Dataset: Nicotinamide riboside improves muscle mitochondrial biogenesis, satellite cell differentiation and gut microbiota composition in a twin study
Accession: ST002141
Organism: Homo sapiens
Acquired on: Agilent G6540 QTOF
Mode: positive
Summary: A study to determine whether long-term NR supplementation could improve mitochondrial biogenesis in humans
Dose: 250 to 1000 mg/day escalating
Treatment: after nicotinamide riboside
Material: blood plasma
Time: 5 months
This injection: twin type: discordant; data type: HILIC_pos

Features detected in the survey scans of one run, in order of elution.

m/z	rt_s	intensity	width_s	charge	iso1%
208.134	455	6.5e2	16	-	-
197.990	455	5.9e2	2	-	-
322.285	455	4.5e2	11	-	-
152.037	456	1.3e3	5	-	-
153.033	456	1.3e3	3	-	-
223.990	456	8.5e2	4	-	-
265.016	456	7.1e2	3	-	-
111.010	456	6.0e2	5	-	-
239.148	456	4.0e2	6	-	-
350.016	456	1.2e3	4	-	-
336.316	456	6.0e2	10	-	-
112.006	456	4.6e2	3	-	-
110.008	457	1.8e3	7	-	-
239.017	457	1.1e3	5	-	-
255.940	457	3.9e2	12	-	-
124.039	458	3.9e2	9	-	-
226.157	458	6.3e2	8	-	-
527.435	458	5.5e2	18	-	-
229.199	459	4.0e2	5	-	-
385.347	460	3.9e2	4	-	-
112.039	460	5.3e2	2	-	-
210.162	460	4.8e2	7	-	-
227.175	461	7.7e2	19	-	-
340.348	461	4.7e2	9	-	-
370.999	461	1.4e3	3	-	-
203.065	462	4.9e2	11	-	-
214.252	462	4.6e2	6	-	-
395.355	463	5.8e2	8	-	-
364.342	463	8.7e2	18	-	-
167.013	463	6.7e2	17	-	-
109.076	464	9.9e2	6	-	-
266.223	464	5.9e2	11	-	-
199.132	465	1.0e3	9	-	-
124.039	465	4.7e2	8	-	-
237.233	465	4.2e2	12	-	-
133.076	465	4.1e2	5	-	-
308.294	466	5.5e2	20	-	-
226.159	466	7.8e2	12	-	-
184.985	466	6.4e2	9	-	-
171.149	466	4.8e2	9	-	-
103.050	467	5.6e2	26	-	-
437.343	467	4.8e2	23	-	-
235.000	467	4.4e2	9	-	-
393.294	467	4.3e2	8	-	-
614.483	467	6.6e2	13	-	-
203.064	468	9.6e2	3	-	-
272.232	468	5.4e2	9	-	-
325.203	468	4.1e2	12	-	-
148.111	468	4.1e2	7	-	-
350.325	469	8.7e2	14	-	-
279.158	469	7.3e2	6	-	-
239.149	469	4.6e2	12	-	-
193.142	469	6.9e2	45	-	-
384.401	469	6.2e2	16	-	-
168.123	469	6.1e2	18	-	-
157.170	469	4.0e2	4	-	-
172.956	470	6.1e2	4	-	-
437.348	471	5.6e2	12	-	-
112.039	471	4.8e2	8	-	-
125.986	471	8.3e2	5	-	-
156.076	471	8.2e2	12	-	-
336.323	471	7.3e2	29	-	-
142.097	471	6.4e2	10	-	-
663.454	472	1.6e3	51	-	-
398.372	472	4.4e2	4	-	-
707.485	472	4.1e2	7	-	-
195.185	474	6.6e2	7	-	-
213.194	474	4.1e2	4	-	-
111.055	474	5.3e2	13	-	-
658.509	474	4.0e2	11	-	-
276.196	475	8.7e2	10	-	-
312.363	475	4.5e2	9	-	-
382.883	477	1.7e3	3	-	-
350.933	477	1.4e3	2	-	-
142.938	477	1.4e3	7	-	-
366.910	477	1.1e3	4	-	-
308.915	477	9.5e2	4	-	-
234.947	477	8.0e2	7	-	-
387.839	477	7.7e2	4	-	-
262.887	477	6.7e2	5	-	-
491.814	477	5.0e2	3	-	-
195.187	477	4.5e2	7	-	-
263.088	477	2.0e3	5	-	-
394.165	477	9.7e2	27	-	-
284.917	477	8.6e2	4	-	-
502.830	477	6.9e2	2	-	-
675.674	477	6.8e2	7	-	-
507.784	477	6.5e2	2	-	-
676.682	477	6.0e2	4	-	-
147.075	477	5.3e2	4	-	-
371.868	477	4.3e2	2	-	-
486.860	477	4.3e2	3	-	-
313.871	478	6.2e2	7	-	-
369.383	478	5.4e2	5	-	-
470.884	478	4.9e2	3	-	-
146.080	478	7.4e2	4	-	-
218.975	478	6.1e2	13	-	-
147.077	478	5.2e2	6	-	-
311.313	478	3.9e2	9	-	-
157.133	479	5.4e2	6	-	-
308.296	479	4.6e2	6	-	-
377.324	479	4.1e2	10	-	-
147.982	479	4.0e2	5	-	-
208.133	480	5.9e2	9	-	-
291.899	480	4.7e2	10	-	-
198.159	480	3.9e2	4	-	-
195.148	480	4.4e2	10	-	-
393.290	480	4.2e2	13	-	-
202.998	481	6.0e2	4	-	-
358.094	481	4.0e2	6	-	-
105.954	482	1.5e3	5	-	-
59.060	482	4.0e2	9	-	-
557.446	482	3.9e2	6	-	-
119.089	482	1.4e3	12	-	-
453.398	482	3.8e2	10	-	-
182.985	483	9.0e2	8	-	-
428.335	483	8.1e2	9	-	-
168.120	483	7.4e2	6	-	-
225.131	483	6.9e2	9	-	-
384.401	483	5.2e2	13	-	-
123.084	483	6.8e2	11	-	-
316.319	483	4.5e2	3	-	-
358.367	483	4.1e2	11	-	-
226.160	484	6.9e2	11	-	-
112.039	484	5.1e2	10	-	-
272.234	484	4.9e2	7	-	-
148.111	484	4.2e2	3	-	-
340.351	485	5.0e2	57	-	-
243.288	485	4.5e2	19	-	-
273.255	485	4.1e2	5	-	-
195.185	485	5.2e2	8	-	-
227.174	486	6.3e2	9	-	-
377.326	486	4.4e2	20	-	-
214.253	486	4.0e2	11	-	-
289.291	486	4.5e2	5	-	-
526.432	487	1.2e3	27	-	-
211.002	487	4.5e2	18	-	-
199.130	488	8.7e2	16	-	-
322.286	488	5.6e2	7	-	-
204.889	488	4.0e2	5	-	-
385.902	488	1.2e3	4	-	-
386.863	488	8.2e2	10	-	-
380.337	488	6.9e2	32	-	-
646.780	488	6.2e2	4	-	-
364.958	488	5.8e2	13	-	-
422.833	488	4.4e2	4	-	-
448.834	489	1.9e3	4	-	-
84.960	489	1.6e3	7	-	-
344.876	489	1.5e3	4	-	-
64.016	489	1.4e3	14	-	-
474.833	489	9.4e2	4	-	-
526.428	489	9.4e2	7	-	-
578.791	489	8.0e2	2	-	-
271.915	489	5.4e2	5	-	-
412.862	489	5.3e2	6	-	-
318.877	489	1.9e3	5	-	-
359.903	489	1.6e3	5	-	-
552.793	489	7.1e2	3	-	-
427.888	489	7.1e2	9	-	-
557.851	489	4.1e2	3	-	-
489.859	489	4.1e2	2	-	-
188.916	490	4.8e2	4	-	-
114.091	490	4.3e2	13	-	-
208.135	491	5.8e2	10	-	-
527.432	491	5.7e2	5	-	-
323.932	491	1.0e3	14	-	-
103.050	491	5.4e2	10	-	-
413.266	492	5.5e2	12	-	-
123.055	492	4.1e2	32	-	-
282.905	493	1.2e3	15	-	-
382.379	493	9.7e2	60	-	-
245.916	493	6.2e2	4	-	-
408.364	493	5.3e2	5	-	-
384.401	493	5.2e2	27	-	-
235.001	493	1.8e3	15	-	-
193.973	493	7.8e2	17	-	-
307.911	493	6.1e2	8	-	-
111.056	493	5.4e2	6	-	-
540.446	493	5.2e2	32	-	-
364.343	494	5.0e2	8	-	-
658.508	494	4.0e2	13	-	-
166.123	494	4.0e2	4	-	-
439.378	494	5.3e2	6	-	-
312.364	494	4.7e2	9	-	-
325.200	494	4.3e2	30	-	-
244.193	495	7.1e2	5	-	-
199.129	495	6.2e2	7	-	-
394.165	495	4.5e2	5	-	-
428.335	495	4.3e2	7	-	-
152.947	496	7.9e2	10	-	-
708.507	496	6.1e2	21	-	-
308.293	496	6.4e2	7	-	-
229.198	496	5.6e2	10	-	-
157.133	496	4.4e2	10	-	-
218.978	497	7.9e2	6	-	-
227.175	497	7.3e2	13	-	-
439.384	497	4.9e2	38	-	-
322.286	497	4.3e2	7	-	-
279.158	498	5.3e2	9	-	-
271.918	498	4.5e2	16	-	-
